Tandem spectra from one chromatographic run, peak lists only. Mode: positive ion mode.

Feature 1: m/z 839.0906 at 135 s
(370.9352 8); (401.9924 9); (413.9922 11); (417.9874 9); (432.0022 10); (445.9825 11); (450.0137 12); (457.9830 11); (463.9934 9); (471.9987 9); (475.9931 24); (487.9921 10); (494.0041 12); (502.0078 11); (506.0047 16); (518.0023 28); (530.0035 8); (548.0140 37); (549.0143 8); (623.0626 22); (641.0703 16); (652.0782 13); (653.0720 100); (654.0748 24); (697.0969 9); (707.0814 9); (743.1039 59); (744.1058 21)

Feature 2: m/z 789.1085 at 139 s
(316.9244 8); (328.9244 8); (370.9353 12); (401.9930 8); (413.9929 10); (417.9882 10); (432.0032 13); (445.9832 10); (450.0160 8); (457.9829 10); (463.9933 11); (471.9984 8); (475.9932 23); (487.9936 12); (494.0036 12); (502.0090 9); (506.0027 14); (518.0035 33); (530.0034 12); (548.0139 41); (549.0148 10); (623.0616 22); (641.0723 14); (652.0763 10); (653.0723 100); (654.0747 28); (743.1043 71); (744.1061 20)

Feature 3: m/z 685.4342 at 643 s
(123.0414 10); (158.9635 4); (237.0352 5); (292.9077 4); (333.1155 5); (515.7967 4); (520.6385 5); (522.4537 4); (685.4341 100)

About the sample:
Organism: Mus musculus
Mass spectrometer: Q Exactive
This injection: method: Q Exactive, C18 reverse phase, ESI positive, data-dependent MS/MS; extract: methanol-water (1:1), C18 fractions; material: primary neuronal culture
Title: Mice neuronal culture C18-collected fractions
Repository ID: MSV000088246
